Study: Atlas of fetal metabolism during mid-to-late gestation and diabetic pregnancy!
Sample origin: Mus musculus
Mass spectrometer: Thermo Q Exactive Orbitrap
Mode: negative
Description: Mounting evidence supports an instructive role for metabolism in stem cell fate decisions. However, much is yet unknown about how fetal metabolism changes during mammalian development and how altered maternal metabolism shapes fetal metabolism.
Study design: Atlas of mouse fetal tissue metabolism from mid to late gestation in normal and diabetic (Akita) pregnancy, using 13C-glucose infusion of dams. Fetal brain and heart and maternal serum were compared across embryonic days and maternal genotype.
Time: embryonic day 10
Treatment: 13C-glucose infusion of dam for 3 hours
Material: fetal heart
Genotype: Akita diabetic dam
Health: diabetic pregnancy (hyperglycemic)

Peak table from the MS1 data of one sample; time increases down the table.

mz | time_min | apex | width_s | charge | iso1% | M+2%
330.881 | 15.46 | 4.1e4 | 24 | - | - | -
378.874 | 15.46 | 3.7e4 | 21 | - | - | -
184.935 | 15.46 | 3.7e4 | 35 | - | - | -
421.851 | 15.46 | 3.5e4 | 11 | - | - | -
238.913 | 15.46 | 3.0e4 | 17 | - | - | -
238.892 | 15.46 | 2.3e4 | 24 | - | - | -
368.869 | 15.46 | 2.2e4 | 21 | - | - | -
300.894 | 15.46 | 2.1e4 | 18 | - | - | -
417.976 | 15.46 | 2.0e4 | 38 | - | - | -
330.914 | 15.46 | 1.8e4 | 105 | - | - | -
291.896 | 15.52 | 1.4e5 | 14 | - | - | -
344.877 | 15.52 | 1.3e5 | 14 | - | - | -
182.992 | 15.52 | 1.2e5 | 71 | - | - | -
364.873 | 15.52 | 1.1e5 | 14 | - | - | -
409.868 | 15.52 | 1.1e5 | 17 | - | - | -
417.856 | 15.52 | 1.0e5 | 14 | - | - | -
303.903 | 15.52 | 1.0e5 | 14 | - | - | -
397.860 | 15.52 | 1.0e5 | 20 | - | - | -
373.886 | 15.52 | 9.4e4 | 13 | - | - | -
336.889 | 15.52 | 9.2e4 | 17 | - | - | -
311.892 | 15.52 | 8.8e4 | 14 | - | - | -
389.870 | 15.52 | 8.6e4 | 14 | - | - | -
250.921 | 15.52 | 8.0e4 | 21 | - | - | -
182.939 | 15.52 | 7.6e4 | 21 | - | - | -
366.886 | 15.52 | 5.8e4 | 20 | - | - | -
436.845 | 15.52 | 5.4e4 | 17 | - | - | -
522.807 | 15.52 | 5.1e4 | 14 | - | - | -
500.814 | 15.52 | 4.5e4 | 14 | - | - | -
101.980 | 15.52 | 4.3e4 | 24 | - | - | -
283.907 | 15.52 | 4.0e4 | 14 | - | - | -
258.910 | 15.52 | 4.0e4 | 14 | - | - | -
562.799 | 15.52 | 2.8e4 | 14 | - | - | -
356.885 | 15.57 | 1.2e5 | 14 | - | - | -
503.825 | 15.57 | 9.9e4 | 13 | - | - | -
450.842 | 15.57 | 8.0e4 | 17 | - | - | -
462.850 | 15.57 | 6.8e4 | 13 | - | - | -
515.832 | 15.57 | 6.7e4 | 13 | - | - | -
523.820 | 15.57 | 6.6e4 | 13 | - | - | -
548.817 | 15.57 | 6.5e4 | 13 | - | - | -
556.806 | 15.57 | 6.3e4 | 13 | - | - | -
470.838 | 15.57 | 6.1e4 | 13 | - | - | -
576.802 | 15.57 | 5.7e4 | 13 | - | - | -
609.788 | 15.57 | 5.6e4 | 13 | - | - | -
715.754 | 15.57 | 4.8e4 | 13 | - | - | -
376.862 | 15.57 | 4.7e4 | 62 | - | - | -
399.871 | 15.57 | 4.6e4 | 20 | - | - | -
184.952 | 15.57 | 3.0e4 | 243 | - | - | -
482.829 | 15.57 | 2.9e4 | 17 | - | - | -
91.021 | 15.57 | 2.7e4 | 439 | - | - | -
432.859 | 15.57 | 2.3e4 | 17 | - | - | -
94.970 | 15.57 | 1.9e4 | 34 | - | - | -
184.932 | 15.63 | 3.3e4 | 17 | - | - | -
91.039 | 15.63 | 3.0e4 | 439 | - | - | -
683.440 | 15.68 | 1.9e5 | 23 | - | - | -
182.937 | 15.68 | 1.4e5 | 87 | - | - | -
182.898 | 15.68 | 1.2e5 | 36 | - | - | -
613.299 | 15.68 | 8.9e4 | 26 | - | - | -
813.733 | 15.68 | 7.4e4 | 23 | - | - | -
96.008 | 15.68 | 4.0e4 | 514 | - | - | -
102.989 | 15.74 | 2.6e5 | 13 | - | - | -
791.741 | 15.74 | 2.1e5 | 23 | - | - | -
82.973 | 15.74 | 2.1e5 | 10 | - | - | -
877.709 | 15.74 | 2.0e5 | 20 | - | - | -
897.705 | 15.74 | 1.5e5 | 23 | - | - | -
754.083 | 15.74 | 1.3e5 | 26 | - | - | -
838.059 | 15.74 | 1.0e5 | 17 | - | - | -
873.380 | 15.74 | 9.0e4 | 13 | - | - | -
895.370 | 15.74 | 8.7e4 | 23 | - | - | -
182.949 | 15.74 | 4.2e4 | 17 | - | - | -
738.758 | 15.80 | 3.3e5 | 26 | - | - | -
188.929 | 15.80 | 2.9e5 | 19 | - | - | -
802.741 | 15.80 | 2.2e5 | 26 | - | - | -
844.723 | 15.80 | 2.2e5 | 23 | - | - | -
696.778 | 15.80 | 1.7e5 | 23 | - | - | -
789.404 | 15.80 | 1.6e5 | 20 | - | - | -
732.093 | 15.80 | 1.6e5 | 23 | - | - | -
860.047 | 15.80 | 1.6e5 | 20 | - | - | -
188.973 | 15.80 | 1.4e5 | 29 | - | - | -
760.752 | 15.80 | 1.3e5 | 20 | - | - | -
983.673 | 15.80 | 1.3e5 | 17 | - | - | -
767.415 | 15.80 | 1.3e5 | 20 | - | - | -
601.806 | 15.80 | 1.2e5 | 29 | - | - | -
666.281 | 15.80 | 1.2e5 | 26 | 2 | 57 | -
739.261 | 15.80 | 1.1e5 | 23 | - | - | -
749.762 | 15.80 | 1.1e5 | 17 | - | - | -
228.978 | 15.80 | 1.0e5 | 19 | - | - | -
580.313 | 15.80 | 8.9e4 | 23 | - | - | -
178.975 | 15.80 | 6.5e4 | 17 | - | - | -
633.295 | 15.80 | 5.9e4 | 23 | - | - | -
166.986 | 15.80 | 5.1e4 | 26 | - | - | -
654.789 | 15.85 | 3.1e5 | 26 | - | - | -
204.970 | 15.85 | 2.6e5 | 26 | - | - | -
228.957 | 15.85 | 2.4e5 | 29 | - | - | -
183.025 | 15.85 | 2.4e5 | 29 | - | - | -
526.828 | 15.85 | 2.3e5 | 29 | - | - | -
122.985 | 15.85 | 2.2e5 | 32 | - | - | -
188.902 | 15.85 | 2.2e5 | 29 | - | - | -
908.707 | 15.85 | 2.1e5 | 26 | - | - | -
143.032 | 15.85 | 2.0e5 | 36 | - | - | -
100.981 | 15.85 | 2.0e5 | 20 | - | - | -
122.973 | 15.85 | 1.9e5 | 29 | - | - | -
399.885 | 15.85 | 1.8e5 | 19 | - | - | -
150.962 | 15.85 | 1.8e5 | 29 | - | - | -
205.007 | 15.85 | 1.7e5 | 26 | - | - | -
206.939 | 15.85 | 1.3e5 | 23 | - | - | -
100.992 | 15.85 | 1.3e5 | 36 | - | - | -
310.936 | 15.85 | 1.3e5 | 26 | - | - | -
84.989 | 15.85 | 1.3e5 | 17 | - | - | -
140.972 | 15.85 | 1.3e5 | 26 | - | - | -
91.244 | 15.85 | 1.3e5 | 33 | - | - | -
206.870 | 15.85 | 1.3e5 | 23 | - | - | -
707.770 | 15.85 | 1.3e5 | 26 | - | - | -
182.955 | 15.85 | 1.2e5 | 161 | - | - | -
383.889 | 15.85 | 1.1e5 | 19 | - | - | -
296.920 | 15.85 | 1.1e5 | 23 | - | - | -
950.688 | 15.85 | 9.8e4 | 20 | - | - | -
158.988 | 15.85 | 9.5e4 | 26 | - | - | -
100.970 | 15.85 | 8.6e4 | 36 | - | - | -
560.317 | 15.85 | 8.5e4 | 26 | - | - | -
149.978 | 15.85 | 7.9e4 | 26 | - | - | -
758.753 | 15.85 | 7.4e4 | 26 | - | - | -
185.002 | 15.85 | 5.8e4 | 19 | - | - | -
359.892 | 15.90 | 3.0e5 | 23 | - | - | -
453.851 | 15.90 | 3.0e5 | 29 | - | - | -
100.995 | 15.90 | 2.7e5 | 33 | - | - | -
100.981 | 15.90 | 2.7e5 | 33 | - | - | -
256.927 | 15.90 | 2.6e5 | 19 | - | - | -
182.988 | 15.90 | 2.6e5 | 39 | - | - | -
183.984 | 15.90 | 2.6e5 | 23 | 1 | 22 | -
295.406 | 15.90 | 2.5e5 | 19 | - | - | -
164.978 | 15.90 | 2.2e5 | 23 | - | - | -
190.955 | 15.90 | 2.1e5 | 23 | - | - | -
250.940 | 15.90 | 1.7e5 | 23 | - | - | -
303.910 | 15.90 | 1.7e5 | 16 | - | - | -
652.790 | 15.90 | 1.6e5 | 23 | - | - | -
81.990 | 15.90 | 1.6e5 | 26 | - | - | -
168.972 | 15.90 | 1.3e5 | 23 | - | - | -
202.952 | 15.90 | 1.3e5 | 26 | - | - | -
100.989 | 15.90 | 1.3e5 | 32 | - | - | -
134.985 | 15.90 | 1.3e5 | 70 | - | - | -
332.901 | 15.90 | 1.3e5 | 23 | - | - | -
100.978 | 15.90 | 1.3e5 | 36 | - | - | -
389.878 | 15.90 | 1.3e5 | 23 | - | - | -
134.972 | 15.90 | 1.2e5 | 29 | - | - | -
163.993 | 15.90 | 1.2e5 | 32 | - | - | -
248.997 | 15.90 | 1.2e5 | 19 | - | - | -
131.967 | 15.90 | 1.1e5 | 29 | - | - | -
462.869 | 15.90 | 1.1e5 | 16 | - | - | -
438.866 | 15.90 | 1.0e5 | 19 | - | - | -
292.909 | 15.90 | 9.8e4 | 26 | - | - | -
400.653 | 15.90 | 8.5e4 | 23 | - | - | -
686.277 | 15.90 | 8.3e4 | 26 | 2 | 96 | -
73.726 | 15.90 | 8.0e4 | 16 | - | - | -
99.005 | 15.90 | 7.5e4 | 29 | - | - | -
199.955 | 15.90 | 7.2e4 | 16 | - | - | -
91.638 | 15.90 | 5.6e4 | 26 | - | - | -
864.717 | 15.90 | 4.9e4 | 29 | - | - | -
122.970 | 15.96 | 3.4e5 | 29 | - | - | -
228.941 | 15.96 | 3.1e5 | 23 | - | - | -
270.979 | 15.96 | 2.7e5 | 23 | - | - | -
200.957 | 15.96 | 2.5e5 | 36 | - | - | -
270.943 | 15.96 | 2.4e5 | 19 | - | - | -
122.976 | 15.96 | 2.3e5 | 26 | - | - | -
124.001 | 15.96 | 2.1e5 | 29 | - | - | -
188.957 | 15.96 | 2.0e5 | 26 | - | - | -
166.981 | 15.96 | 2.0e5 | 26 | - | - | -
294.961 | 15.96 | 2.0e5 | 19 | - | - | -
188.905 | 15.96 | 1.7e5 | 19 | - | - | -
295.040 | 15.96 | 1.7e5 | 16 | - | - | -
266.930 | 15.96 | 1.7e5 | 29 | - | - | -
167.015 | 15.96 | 1.6e5 | 29 | - | - | -
184.996 | 15.96 | 1.6e5 | 19 | - | - | -
207.031 | 15.96 | 1.5e5 | 19 | - | - | -
141.023 | 15.96 | 1.5e5 | 22 | - | - | -
188.919 | 15.96 | 1.5e5 | 16 | - | - | -
590.815 | 15.96 | 1.4e5 | 16 | - | - | -
228.887 | 15.96 | 1.3e5 | 23 | - | - | -
185.035 | 15.96 | 1.3e5 | 29 | - | - | -
746.749 | 15.96 | 1.3e5 | 29 | - | - | -
449.861 | 15.96 | 1.2e5 | 19 | - | - | -
335.061 | 15.96 | 1.2e5 | 13 | - | - | -
362.892 | 15.96 | 1.2e5 | 19 | - | - | -
162.938 | 15.96 | 1.2e5 | 16 | - | - | -
188.925 | 15.96 | 1.2e5 | 19 | - | - | -
163.015 | 15.96 | 1.1e5 | 23 | - | - | -
166.951 | 15.96 | 1.1e5 | 23 | - | - | -
372.894 | 15.96 | 1.1e5 | 23 | - | - | -
376.907 | 15.96 | 1.0e5 | 19 | - | - | -
183.031 | 15.96 | 9.9e4 | 39 | - | - | -
662.775 | 15.96 | 8.7e4 | 16 | - | - | -
180.961 | 15.96 | 8.0e4 | 19 | - | - | -
401.083 | 15.96 | 7.3e4 | 16 | - | - | -
306.922 | 15.96 | 6.8e4 | 16 | - | - | -
166.972 | 15.96 | 6.7e4 | 29 | - | - | -
166.942 | 15.96 | 6.6e4 | 23 | - | - | -
115.000 | 15.96 | 5.9e4 | 46 | - | - | -
840.700 | 16.00 | 3.5e5 | 16 | - | - | -
734.736 | 16.00 | 3.0e5 | 13 | - | - | -
122.948 | 16.00 | 2.8e5 | 29 | - | - | -
188.908 | 16.00 | 2.3e5 | 16 | - | - | -
100.971 | 16.00 | 2.2e5 | 23 | - | - | -
140.933 | 16.00 | 2.2e5 | 23 | - | - | -
166.979 | 16.00 | 2.0e5 | 23 | - | - | -
166.899 | 16.00 | 1.9e5 | 23 | - | - | -
673.766 | 16.00 | 1.9e5 | 13 | - | - | -
567.802 | 16.00 | 1.8e5 | 16 | - | - | -
99.042 | 16.00 | 1.7e5 | 32 | - | - | -
140.995 | 16.00 | 1.7e5 | 23 | - | - | -
620.784 | 16.00 | 1.7e5 | 13 | - | - | -
206.984 | 16.00 | 1.6e5 | 23 | - | - | -
587.798 | 16.00 | 1.5e5 | 26 | - | - | -
184.900 | 16.00 | 1.5e5 | 23 | - | - | -
184.994 | 16.00 | 1.4e5 | 26 | - | - | -
122.959 | 16.00 | 1.4e5 | 32 | - | - | -
693.763 | 16.00 | 1.4e5 | 13 | - | - | -
302.891 | 16.00 | 1.3e5 | 19 | - | - | -
334.966 | 16.00 | 1.2e5 | 16 | - | - | -
165.014 | 16.00 | 1.2e5 | 29 | - | - | -
779.731 | 16.00 | 1.1e5 | 26 | - | - | -
461.838 | 16.00 | 1.0e5 | 13 | - | - | -
140.961 | 16.00 | 9.2e4 | 29 | - | - | -
166.928 | 16.00 | 9.1e4 | 13 | - | - | -
144.994 | 16.00 | 8.8e4 | 33 | - | - | -
290.933 | 16.00 | 7.2e4 | 19 | - | - | -
144.928 | 16.00 | 7.0e4 | 43 | - | - | -
227.015 | 16.00 | 5.5e4 | 26 | - | - | -
139.035 | 16.00 | 5.1e4 | 16 | - | - | -
359.871 | 16.06 | 2.1e5 | 16 | - | - | -
269.902 | 16.06 | 1.7e5 | 19 | - | - | -
140.996 | 16.06 | 1.6e5 | 26 | - | - | -
100.999 | 16.06 | 1.4e5 | 33 | - | - | -
166.935 | 16.06 | 1.2e5 | 17 | - | - | -
244.949 | 16.06 | 1.0e5 | 23 | - | - | -
278.929 | 16.06 | 9.9e4 | 26 | - | - | -
244.804 | 16.06 | 6.5e4 | 23 | - | - | -
184.894 | 16.06 | 5.6e4 | 36 | - | - | -
253.906 | 16.11 | 3.2e5 | 23 | - | - | -
516.799 | 16.11 | 3.2e5 | 20 | - | - | -
293.899 | 16.11 | 2.7e5 | 19 | - | - | -
644.745 | 16.11 | 2.6e5 | 13 | - | - | -
578.773 | 16.11 | 2.5e5 | 13 | - | - | -
424.830 | 16.11 | 2.5e5 | 13 | 1 | 27 | -
383.857 | 16.11 | 2.4e5 | 13 | - | - | -
750.710 | 16.11 | 1.9e5 | 13 | - | - | -
204.836 | 16.11 | 1.3e5 | 30 | - | - | -
309.894 | 16.11 | 1.1e5 | 19 | - | - | -
138.896 | 16.11 | 9.3e4 | 17 | - | - | -
134.972 | 16.11 | 8.6e4 | 17 | - | - | -
203.929 | 16.11 | 8.4e4 | 26 | - | - | -
350.895 | 16.11 | 7.2e4 | 17 | - | - | -
540.779 | 16.11 | 6.5e4 | 17 | - | - | -
318.923 | 16.11 | 5.0e4 | 44 | - | - | -
220.945 | 16.11 | 5.0e4 | 13 | - | - | -
410.835 | 16.17 | 3.3e5 | 20 | - | - | -
554.754 | 16.17 | 2.7e5 | 38 | - | - | -
266.914 | 16.17 | 2.7e5 | 27 | - | - | -
368.842 | 16.17 | 2.4e5 | 20 | - | - | -
344.862 | 16.17 | 2.3e5 | 20 | - | - | -
660.719 | 16.17 | 1.7e5 | 38 | - | - | -
371.847 | 16.17 | 1.6e5 | 13 | - | - | -
594.747 | 16.17 | 1.5e5 | 38 | - | - | -
100.980 | 16.17 | 1.3e5 | 33 | - | - | -
472.834 | 16.17 | 1.2e5 | 20 | - | - | -
766.684 | 16.17 | 1.2e5 | 13 | - | - | -
309.873 | 16.17 | 1.1e5 | 24 | - | - | -
379.834 | 16.17 | 1.1e5 | 34 | - | - | -
391.843 | 16.17 | 9.7e4 | 13 | - | - | -
182.997 | 16.17 | 9.4e4 | 46 | - | - | -
638.737 | 16.17 | 8.6e4 | 34 | - | - | -
375.845 | 16.17 | 7.8e4 | 20 | - | - | -
244.893 | 16.17 | 6.6e4 | 24 | - | - | -
138.963 | 16.17 | 5.3e4 | 20 | - | - | -
198.962 | 16.17 | 5.3e4 | 20 | - | - | -
116.950 | 16.17 | 4.7e4 | 27 | - | - | -
189.932 | 16.17 | 4.0e4 | 30 | - | - | -
532.773 | 16.22 | 2.7e5 | 20 | - | - | -
488.783 | 16.22 | 2.6e5 | 24 | - | - | -
244.932 | 16.22 | 2.4e5 | 27 | - | - | -
426.808 | 16.22 | 2.3e5 | 20 | - | - | -
116.972 | 16.22 | 2.1e5 | 20 | - | - | -
158.949 | 16.22 | 1.9e5 | 27 | - | - | -
269.881 | 16.22 | 1.8e5 | 20 | - | - | -
204.946 | 16.22 | 1.8e5 | 23 | - | - | -
548.747 | 16.22 | 1.5e5 | 20 | - | - | -
366.869 | 16.22 | 1.1e5 | 20 | - | - | -
488.809 | 16.22 | 1.0e5 | 20 | - | - | -
888.622 | 16.22 | 9.4e4 | 34 | - | - | -
116.962 | 16.22 | 9.1e4 | 20 | - | - | -
180.952 | 16.22 | 7.3e4 | 24 | - | - | -
160.964 | 16.22 | 6.7e4 | 70 | - | - | -
654.711 | 16.22 | 6.2e4 | 38 | - | - | -
490.781 | 16.22 | 6.2e4 | 38 | - | - | -
534.771 | 16.22 | 5.5e4 | 24 | - | - | -
285.876 | 16.22 | 5.2e4 | 13 | - | - | -
904.596 | 16.22 | 5.1e4 | 38 | - | - | -
220.975 | 16.22 | 4.8e4 | 17 | - | - | -
721.688 | 16.22 | 3.5e4 | 27 | - | - | -
464.764 | 16.28 | 3.3e5 | 20 | - | - | -
404.826 | 16.28 | 3.1e5 | 20 | - | - | -
156.913 | 16.28 | 3.1e5 | 24 | - | - | -
344.824 | 16.28 | 2.7e5 | 20 | - | - | -
238.898 | 16.28 | 2.6e5 | 20 | - | - | -
358.800 | 16.28 | 2.6e5 | 17 | - | - | -
398.792 | 16.28 | 2.5e5 | 17 | - | - | -
298.862 | 16.28 | 2.4e5 | 17 | - | - | -
278.852 | 16.28 | 2.3e5 | 17 | - | - | -
172.925 | 16.28 | 2.0e5 | 20 | - | - | -
384.816 | 16.28 | 2.0e5 | 20 | - | - | -
322.842 | 16.28 | 1.7e5 | 17 | - | - | -
420.800 | 16.28 | 1.6e5 | 17 | - | - | -
336.818 | 16.28 | 1.5e5 | 17 | - | - | -
570.729 | 16.28 | 1.5e5 | 41 | - | - | -
204.880 | 16.28 | 1.4e5 | 10 | - | - | -
442.782 | 16.28 | 1.3e5 | 17 | - | - | -
254.872 | 16.28 | 1.1e5 | 17 | - | - | -
163.936 | 16.28 | 1.1e5 | 24 | - | - | -
141.973 | 16.28 | 1.1e5 | 30 | - | - | -
97.983 | 16.28 | 1.0e5 | 30 | - | - | -
360.837 | 16.28 | 9.9e4 | 17 | - | - | -
115.975 | 16.28 | 9.7e4 | 27 | - | - | -
466.762 | 16.28 | 9.7e4 | 20 | - | - | -
586.703 | 16.28 | 8.4e4 | 14 | - | - | -
216.931 | 16.28 | 8.4e4 | 31 | - | - | -
360.798 | 16.28 | 7.9e4 | 13 | - | - | -
182.904 | 16.28 | 7.7e4 | 27 | - | - | -
284.886 | 16.28 | 7.5e4 | 20 | - | - | -
218.914 | 16.28 | 7.5e4 | 20 | - | - | -
564.721 | 16.28 | 7.5e4 | 17 | - | - | -
72.962 | 16.28 | 7.3e4 | 13 | - | - | -
285.855 | 16.28 | 7.2e4 | 17 | - | - | -
159.006 | 16.28 | 7.1e4 | 24 | - | - | -
610.721 | 16.28 | 6.3e4 | 38 | - | - | -
224.922 | 16.28 | 6.0e4 | 24 | - | - | -
98.948 | 16.28 | 5.9e4 | 20 | - | - | -
177.931 | 16.28 | 5.8e4 | 20 | - | - | -
428.806 | 16.28 | 5.6e4 | 17 | - | - | -
510.790 | 16.28 | 5.5e4 | 20 | - | - | -
390.851 | 16.28 | 5.2e4 | 17 | - | - | -
100.964 | 16.28 | 5.0e4 | 24 | - | - | -
138.948 | 16.28 | 5.0e4 | 17 | - | - | -
456.777 | 16.28 | 4.8e4 | 17 | - | - | -
501.772 | 16.28 | 4.4e4 | 31 | - | - | -
422.798 | 16.28 | 4.2e4 | 14 | - | - | -
115.016 | 16.28 | 3.4e4 | 21 | - | - | -
506.754 | 16.28 | 3.3e4 | 45 | - | - | -
526.764 | 16.28 | 3.0e4 | 21 | - | - | -
626.695 | 16.28 | 2.7e4 | 42 | - | - | -
238.859 | 16.34 | 3.2e5 | 17 | - | - | -
116.925 | 16.34 | 2.6e5 | 14 | - | - | -
116.945 | 16.34 | 2.2e5 | 20 | - | - | -
116.973 | 16.34 | 2.0e5 | 17 | - | - | -
138.898 | 16.34 | 1.7e5 | 17 | - | - | -
182.899 | 16.34 | 1.6e5 | 17 | - | - | -
116.954 | 16.34 | 1.5e5 | 21 | - | - | -
203.908 | 16.34 | 1.1e5 | 20 | - | - | -
382.844 | 16.34 | 1.0e5 | 17 | - | - | -
138.936 | 16.34 | 9.0e4 | 14 | - | - | -
72.952 | 16.34 | 8.6e4 | 10 | - | - | -
182.865 | 16.34 | 7.8e4 | 27 | - | - | -
480.738 | 16.34 | 6.7e4 | 17 | - | - | -
292.828 | 16.34 | 6.7e4 | 17 | - | - | -
116.965 | 16.34 | 6.7e4 | 20 | - | - | -
400.790 | 16.34 | 6.5e4 | 21 | - | - | -
572.727 | 16.34 | 6.5e4 | 17 | - | - | -
406.825 | 16.34 | 6.3e4 | 17 | - | - | -
138.918 | 16.34 | 5.3e4 | 24 | - | - | -
180.988 | 16.34 | 4.4e4 | 24 | - | - | -
242.895 | 16.34 | 4.3e4 | 20 | - | - | -
550.745 | 16.34 | 4.2e4 | 38 | - | - | -
116.976 | 16.34 | 4.0e4 | 38 | - | - | -
159.965 | 16.34 | 3.6e4 | 20 | - | - | -
100.999 | 16.34 | 3.6e4 | 31 | - | - | -
776.648 | 16.34 | 3.0e4 | 35 | - | - | -
146.985 | 16.39 | 3.3e5 | 31 | - | - | -
116.992 | 16.39 | 2.1e5 | 17 | - | - | -
212.958 | 16.39 | 2.0e5 | 34 | - | - | -
183.029 | 16.39 | 1.4e5 | 113 | - | - | -
138.984 | 16.39 | 1.3e5 | 30 | - | - | -
440.803 | 16.39 | 1.2e5 | 41 | - | - | -
676.693 | 16.39 | 1.1e5 | 34 | - | - | -
504.757 | 16.39 | 1.1e5 | 20 | - | - | -
782.657 | 16.39 | 9.5e4 | 38 | - | - | -
441.803 | 16.39 | 7.2e4 | 34 | - | - | -
72.985 | 16.39 | 7.1e4 | 24 | - | - | -
116.941 | 16.39 | 6.5e4 | 27 | - | - | -
161.003 | 16.39 | 6.3e4 | 21 | - | - | -
178.975 | 16.39 | 3.7e4 | 31 | - | - | -
116.953 | 16.39 | 3.4e4 | 24 | - | - | -
150.983 | 16.39 | 3.2e4 | 17 | - | - | -
106.993 | 16.45 | 2.3e5 | 27 | - | - | -
125.003 | 16.45 | 1.5e5 | 27 | - | - | -
116.926 | 16.45 | 8.1e4 | 28 | - | - | -
185.027 | 16.45 | 3.9e4 | 56 | - | - | -
591.762 | 16.51 | 5.4e4 | 14 | - | - | -
607.737 | 16.51 | 5.0e4 | 31 | - | - | -
713.701 | 16.51 | 2.4e4 | 14 | - | - | -
384.895 | 16.51 | 2.3e4 | 14 | - | - | -
103.998 | 16.51 | 2.3e4 | 247 | - | - | -
710.699 | 16.51 | 2.3e4 | 32 | - | - | -
760.675 | 16.51 | 2.1e4 | 17 | - | - | -
